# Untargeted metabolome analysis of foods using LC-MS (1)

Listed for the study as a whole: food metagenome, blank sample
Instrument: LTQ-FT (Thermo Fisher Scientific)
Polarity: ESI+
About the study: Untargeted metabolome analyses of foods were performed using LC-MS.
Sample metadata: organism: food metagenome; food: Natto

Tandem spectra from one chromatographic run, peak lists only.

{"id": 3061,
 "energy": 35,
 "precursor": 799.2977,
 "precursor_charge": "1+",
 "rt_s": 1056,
 "masses": [295.2249, 325.0877, 457.4279, 471.3765, 486.9431, 528.2939, 546.3475, 590.6002, 612.4949, 617.5206, 619.4989, 644.0027, 649.9592, 666.3057, 676.2929, 700.9545, 718.5546, 732.6761, 763.2784, 765.9945, 780.4930, 781.5473],
 "heights": [100, 21, 4, 6, 9, 8, 5, 4, 4, 5, 5, 5, 6, 5, 7, 8, 5, 7, 5, 11, 11, 30]}

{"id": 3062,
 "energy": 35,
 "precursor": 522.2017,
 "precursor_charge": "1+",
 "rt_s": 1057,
 "masses": [227.0400, 296.7371, 325.0315, 326.0298, 341.2614, 345.9965, 374.2361, 435.1716, 487.2112, 488.0242, 491.1904, 500.2878, 504.5376, 505.7602, 506.4904, 514.1959],
 "heights": [5, 4, 16, 24, 5, 5, 6, 9, 29, 75, 5, 6, 14, 100, 7, 24]}

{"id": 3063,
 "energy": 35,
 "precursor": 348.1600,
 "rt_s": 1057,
 "masses": [129.0658, 149.9263, 171.1292, 199.0497, 217.1793, 242.1401, 247.1495, 304.1841, 329.2388, 330.1996, 339.3586],
 "heights": [4, 26, 27, 100, 6, 6, 66, 12, 10, 44, 5]}

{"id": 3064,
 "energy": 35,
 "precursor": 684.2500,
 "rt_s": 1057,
 "masses": [199.0249, 213.1681, 234.8882, 244.1320, 272.9773, 294.1950, 341.3224, 350.3545, 357.2151, 383.8268, 433.4803, 441.3634, 455.4941, 485.4468, 486.8302, 491.2077, 494.3630, 503.4924, 504.4228, 505.0999, 515.3207, 535.0435, 551.4854, 560.1020, 564.0598, 571.3568, 583.5095, 586.6304, 608.3146, 622.2436, 639.4896, 648.0879, 648.9406, 651.1871, 665.5645, 666.7661],
 "heights": [4, 5, 6, 11, 17, 16, 14, 4, 4, 18, 13, 8, 10, 60, 98, 9, 5, 6, 18, 7, 36, 8, 22, 10, 9, 33, 6, 8, 16, 28, 16, 10, 100, 24, 23, 18]}

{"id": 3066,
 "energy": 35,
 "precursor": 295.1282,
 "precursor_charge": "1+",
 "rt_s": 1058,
 "masses": [119.9555, 129.8687, 147.9609, 249.1695, 260.1230, 277.1050, 285.9701],
 "heights": [81, 12, 100, 20, 17, 96, 7]}

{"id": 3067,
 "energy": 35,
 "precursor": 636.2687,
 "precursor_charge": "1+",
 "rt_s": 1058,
 "masses": [244.0650, 245.2072, 288.9270, 324.9357, 343.0156, 486.9396, 504.8182, 618.3649],
 "heights": [8, 8, 5, 100, 6, 49, 6, 26]}

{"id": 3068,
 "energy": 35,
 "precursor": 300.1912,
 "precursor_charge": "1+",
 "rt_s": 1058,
 "masses": [183.0824, 187.1293, 211.0190],
 "heights": [13, 100, 82]}

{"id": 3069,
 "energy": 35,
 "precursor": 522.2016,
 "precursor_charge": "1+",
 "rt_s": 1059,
 "masses": [294.2104, 325.1218, 325.9105, 342.9361, 343.8624, 344.6829, 373.2043, 374.1827, 394.2509, 435.3138, 442.1411, 458.3143, 469.1490, 472.3641, 474.0293, 486.5207, 487.8428, 488.7275, 494.9999, 505.0346, 505.9742, 513.8806],
 "heights": [4, 16, 21, 9, 13, 8, 6, 8, 4, 7, 5, 8, 4, 5, 6, 8, 100, 5, 6, 65, 79, 5]}

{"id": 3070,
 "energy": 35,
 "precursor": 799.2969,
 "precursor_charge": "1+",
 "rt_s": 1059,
 "masses": [295.2368, 367.2487, 390.1579, 439.3286, 469.0344, 480.7229, 487.1590, 491.5168, 558.6819, 592.6138, 618.0510, 649.8420, 689.4875, 745.5047, 755.5928, 762.9771, 780.2880, 781.9337],
 "heights": [100, 14, 5, 7, 6, 10, 28, 5, 5, 5, 13, 5, 12, 6, 8, 10, 11, 8]}

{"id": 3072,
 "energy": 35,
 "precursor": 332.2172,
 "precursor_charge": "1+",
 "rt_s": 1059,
 "masses": [185.0909, 213.0233, 243.0266, 314.1897],
 "heights": [7, 100, 16, 59]}

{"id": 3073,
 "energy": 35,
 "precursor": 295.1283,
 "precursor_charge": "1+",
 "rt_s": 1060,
 "masses": [120.0738, 130.0124, 148.0068, 249.1720, 260.0763, 277.1153, 285.9378],
 "heights": [84, 9, 89, 15, 10, 100, 5]}

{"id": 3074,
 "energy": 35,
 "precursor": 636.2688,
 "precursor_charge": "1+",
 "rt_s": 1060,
 "masses": [244.1507, 245.1091, 288.7514, 306.9132, 324.9800, 341.2123, 343.1672, 486.8820, 504.9036, 618.4478],
 "heights": [7, 6, 5, 14, 100, 9, 7, 64, 8, 12]}

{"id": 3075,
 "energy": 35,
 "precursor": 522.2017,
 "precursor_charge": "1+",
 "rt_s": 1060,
 "masses": [324.8834, 325.9681, 328.8341, 336.2800, 342.8404, 352.2639, 373.3689, 391.1713, 465.3724, 470.8289, 486.1883, 487.2211, 488.0233, 505.0617, 505.8815],
 "heights": [19, 22, 6, 4, 11, 7, 7, 6, 6, 6, 7, 24, 100, 42, 83]}

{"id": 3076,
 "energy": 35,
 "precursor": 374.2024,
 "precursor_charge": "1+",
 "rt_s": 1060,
 "masses": [226.1114, 243.0976, 338.9547, 340.1093, 356.3529, 357.2802, 365.1440],
 "heights": [7, 38, 14, 12, 100, 80, 6]}

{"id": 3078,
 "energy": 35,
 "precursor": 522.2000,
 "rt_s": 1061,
 "masses": [324.8189, 343.0002, 373.2322, 486.3286, 487.0287, 503.2800, 504.1140, 504.7809],
 "heights": [34, 10, 9, 31, 100, 4, 14, 72]}

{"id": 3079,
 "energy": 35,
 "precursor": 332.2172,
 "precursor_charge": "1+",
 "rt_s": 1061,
 "masses": [185.0763, 213.0696, 243.1103, 314.2318],
 "heights": [9, 100, 17, 67]}

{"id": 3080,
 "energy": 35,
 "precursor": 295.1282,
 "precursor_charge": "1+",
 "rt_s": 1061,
 "masses": [119.9494, 130.0726, 148.0349, 249.0700, 260.1837, 277.1851, 278.2063],
 "heights": [94, 12, 100, 25, 13, 97, 6]}

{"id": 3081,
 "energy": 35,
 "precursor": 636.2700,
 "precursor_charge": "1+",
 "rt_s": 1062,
 "masses": [244.1284, 288.9630, 324.9984, 342.7655, 358.1515, 359.2805, 486.4761, 487.0872, 504.7767, 600.2860, 618.1757],
 "heights": [9, 5, 100, 13, 5, 4, 15, 52, 8, 5, 19]}

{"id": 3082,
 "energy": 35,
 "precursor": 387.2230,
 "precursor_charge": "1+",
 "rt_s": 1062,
 "masses": [187.1007, 203.0677, 217.1409, 254.2382, 272.1927, 288.2662, 369.2935, 370.2596, 378.0833, 378.7144],
 "heights": [8, 100, 6, 16, 29, 6, 29, 10, 8, 6]}

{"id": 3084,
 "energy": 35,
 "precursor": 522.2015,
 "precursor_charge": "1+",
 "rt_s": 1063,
 "masses": [324.9153, 342.4022, 343.0090, 373.1360, 485.8719, 486.9185, 503.2779, 504.7639],
 "heights": [29, 5, 13, 10, 7, 100, 6, 93]}

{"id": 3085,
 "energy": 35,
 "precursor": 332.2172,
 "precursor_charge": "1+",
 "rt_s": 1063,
 "masses": [185.0185, 213.0165, 243.1186, 314.1887],
 "heights": [7, 100, 18, 69]}

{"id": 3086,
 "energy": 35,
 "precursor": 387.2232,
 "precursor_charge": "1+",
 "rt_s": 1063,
 "masses": [187.1592, 203.0471, 215.1857, 254.1146, 272.1954, 290.3454, 369.3117, 370.4051, 378.0385],
 "heights": [8, 100, 4, 16, 16, 4, 18, 5, 5]}

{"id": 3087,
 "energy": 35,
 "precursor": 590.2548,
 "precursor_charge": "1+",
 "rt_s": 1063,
 "masses": [195.0558, 240.0572, 240.9276, 258.1069, 276.2119, 294.9557, 298.0211, 315.1477, 404.2677, 408.8992, 418.9547, 426.2137, 427.3363, 440.8042, 444.2668, 475.8724, 554.4037, 555.2227, 556.2715, 571.4700, 572.4342, 573.2974],
 "heights": [5, 11, 7, 39, 43, 7, 10, 64, 8, 4, 5, 8, 12, 5, 100, 6, 7, 21, 21, 22, 50, 76]}

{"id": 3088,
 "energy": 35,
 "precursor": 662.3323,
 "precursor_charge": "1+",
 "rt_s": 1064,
 "masses": [312.2350, 330.0618, 331.0566, 383.1081, 400.1439, 401.1219, 409.8936, 418.2037, 419.2375, 425.3374, 436.3146, 443.2269, 486.4611, 512.2762, 516.3195, 522.2395, 532.3542, 539.5213, 540.3978, 549.4061, 557.4648, 573.2685, 587.8378, 609.3371, 626.2670, 627.3232, 644.2840, 645.3964],
 "heights": [4, 4, 10, 5, 7, 5, 11, 27, 26, 5, 76, 16, 5, 4, 7, 8, 5, 21, 6, 8, 24, 4, 5, 6, 18, 17, 100, 34]}

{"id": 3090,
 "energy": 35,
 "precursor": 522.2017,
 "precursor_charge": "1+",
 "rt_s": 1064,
 "masses": [324.9412, 342.7503, 373.1428, 486.2256, 486.9941, 503.2207, 504.3524, 504.9935],
 "heights": [38, 19, 9, 23, 100, 8, 26, 66]}

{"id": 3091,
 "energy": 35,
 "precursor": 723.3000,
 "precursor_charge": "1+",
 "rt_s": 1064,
 "masses": [219.1598, 343.3372, 344.6653, 369.3491, 412.0398, 447.0738, 450.1855, 487.0096, 508.1006, 525.3979, 551.2210, 585.3124, 586.2733, 590.3355, 591.3762, 597.3759, 604.3976, 687.4774, 697.1332, 704.3344, 705.3048],
 "heights": [100, 5, 12, 17, 8, 5, 5, 7, 10, 6, 8, 9, 12, 4, 6, 13, 10, 6, 4, 31, 13]}

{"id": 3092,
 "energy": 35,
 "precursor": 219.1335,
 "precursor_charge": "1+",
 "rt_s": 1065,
 "masses": [71.8955, 119.9163, 132.0684, 173.0402, 201.0290],
 "heights": [6, 6, 11, 23, 100]}

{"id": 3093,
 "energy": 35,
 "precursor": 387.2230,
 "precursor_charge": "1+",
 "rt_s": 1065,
 "masses": [203.1132, 254.0540, 272.1125, 369.1513, 378.7130],
 "heights": [100, 8, 14, 11, 4]}

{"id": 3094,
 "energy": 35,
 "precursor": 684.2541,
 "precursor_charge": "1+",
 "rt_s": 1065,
 "masses": [259.1841, 322.0958, 325.3188, 341.1577, 360.3893, 369.2960, 409.9584, 425.2772, 440.3790, 486.8300, 503.3848, 504.3695, 505.0244, 511.1681, 519.8903, 537.4870, 564.3196, 568.3557, 569.4382, 573.9095, 594.6126, 610.1473, 621.4667, 637.8606, 647.2788, 648.6888, 649.3723, 665.2147, 666.4975, 667.2304],
 "heights": [4, 7, 24, 10, 7, 14, 5, 7, 4, 100, 6, 29, 23, 8, 7, 9, 5, 6, 13, 12, 4, 15, 13, 6, 6, 71, 5, 16, 38, 18]}

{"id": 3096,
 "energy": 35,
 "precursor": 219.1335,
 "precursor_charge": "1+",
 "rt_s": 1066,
 "masses": [71.9436, 119.9463, 131.9897, 173.0309, 201.0717],
 "heights": [6, 7, 12, 25, 100]}

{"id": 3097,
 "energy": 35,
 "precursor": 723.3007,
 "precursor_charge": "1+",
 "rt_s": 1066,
 "masses": [219.1478, 236.2594, 297.2378, 299.2098, 324.9910, 381.4059, 428.1779, 460.3673, 471.3202, 472.2945, 473.1119, 475.1495, 520.6594, 541.1180, 548.4582, 558.2757, 561.0883, 575.1445, 582.4061, 591.2772, 604.3804, 608.8857, 614.4644, 625.7466, 642.0594, 655.5834, 659.3365, 664.5698, 686.2833, 704.5336, 705.4910, 706.4551, 713.7360],
 "heights": [100, 4, 8, 6, 7, 5, 11, 10, 10, 9, 4, 4, 4, 7, 6, 4, 4, 8, 7, 10, 5, 7, 6, 5, 7, 8, 8, 5, 6, 11, 27, 6, 7]}

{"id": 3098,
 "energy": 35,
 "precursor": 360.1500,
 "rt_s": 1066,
 "masses": [147.9195, 162.8007, 185.0920, 213.0443, 228.1174, 229.1201, 247.1822, 272.2789, 324.2278, 325.0534, 341.4232, 342.2531, 343.1118, 351.3206, 353.8731],
 "heights": [12, 9, 16, 100, 7, 8, 4, 7, 24, 60, 19, 41, 38, 4, 9]}

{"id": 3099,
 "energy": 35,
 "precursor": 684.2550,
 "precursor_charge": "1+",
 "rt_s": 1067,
 "masses": [318.3510, 325.0422, 337.3383, 341.3341, 342.9662, 381.2136, 400.4286, 405.0112, 431.9786, 440.1022, 449.9936, 456.7563, 462.6573, 482.1282, 486.8996, 505.1011, 509.3453, 513.6746, 515.2927, 538.5547, 566.5483, 567.4796, 573.3902, 584.7800, 586.8384, 594.2186, 597.3941, 608.4244, 622.4269, 632.0038, 639.5878, 642.5196, 648.8821, 665.6205, 666.3823, 667.1029],
 "heights": [7, 47, 14, 10, 8, 9, 14, 8, 8, 21, 21, 6, 9, 8, 98, 39, 16, 7, 9, 13, 7, 9, 7, 11, 12, 8, 15, 14, 16, 6, 6, 10, 100, 49, 78, 66]}

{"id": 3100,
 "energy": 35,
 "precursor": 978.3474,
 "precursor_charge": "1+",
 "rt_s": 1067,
 "masses": [324.9928, 410.3472, 421.0081, 457.4653, 486.9668, 505.4875, 618.9192, 670.1170, 778.4580, 780.5505, 786.6940, 837.7304, 865.9397, 889.6760, 943.0018, 959.5576],
 "heights": [81, 41, 49, 28, 38, 53, 53, 46, 56, 67, 76, 36, 100, 25, 50, 84]}

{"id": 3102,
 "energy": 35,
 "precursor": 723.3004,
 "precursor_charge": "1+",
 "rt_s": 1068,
 "masses": [219.1502, 258.8969, 429.1891, 496.4224, 508.2925, 512.6757, 516.5139, 533.0070, 559.2223, 573.5329, 577.2628, 614.2973, 617.4720, 651.2997, 684.2504, 687.5729, 704.4903, 705.5010, 706.5070, 714.9922],
 "heights": [100, 6, 7, 5, 6, 8, 6, 5, 6, 7, 4, 10, 8, 6, 11, 18, 8, 23, 18, 6]}

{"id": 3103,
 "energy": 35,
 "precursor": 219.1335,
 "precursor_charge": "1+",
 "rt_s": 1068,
 "masses": [71.9496, 120.0272, 132.0558, 173.0358, 201.0556],
 "heights": [7, 6, 14, 30, 100]}

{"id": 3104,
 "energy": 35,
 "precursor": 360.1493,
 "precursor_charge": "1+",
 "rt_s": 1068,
 "masses": [148.0173, 162.8822, 180.8241, 183.0056, 185.0626, 212.9513, 227.0105, 228.0594, 324.0979, 325.0042, 342.3884, 343.2181, 350.6735, 351.3899, 353.9716],
 "heights": [9, 10, 6, 4, 15, 100, 5, 6, 21, 72, 37, 35, 10, 8, 23]}

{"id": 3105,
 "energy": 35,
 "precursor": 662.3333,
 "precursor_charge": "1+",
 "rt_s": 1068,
 "masses": [302.7306, 313.3599, 321.2980, 331.0627, 400.2017, 409.9886, 418.2372, 419.3222, 425.3273, 436.2289, 443.2880, 497.7629, 512.3393, 513.6768, 522.1398, 539.2062, 540.1683, 549.2822, 557.2831, 574.0909, 609.5010, 616.8511, 626.3383, 627.2571, 644.3270, 645.3174],
 "heights": [8, 4, 7, 12, 13, 13, 30, 7, 10, 76, 35, 4, 5, 5, 8, 15, 17, 10, 27, 5, 5, 5, 23, 15, 100, 30]}

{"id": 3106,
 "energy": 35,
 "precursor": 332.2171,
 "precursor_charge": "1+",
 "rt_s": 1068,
 "masses": [201.9596, 213.0473, 214.1088, 244.1454, 298.1748, 315.1501, 316.1814],
 "heights": [39, 20, 51, 7, 6, 100, 40]}

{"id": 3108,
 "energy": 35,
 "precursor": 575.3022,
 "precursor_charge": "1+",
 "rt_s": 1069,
 "masses": [217.0474, 227.0185, 234.1147, 313.1371, 331.1555, 342.1195, 349.1317, 415.3509, 425.2740, 443.2250, 462.1400, 540.4211, 557.2877, 558.3033],
 "heights": [6, 6, 4, 7, 30, 5, 34, 7, 10, 76, 4, 6, 100, 23]}
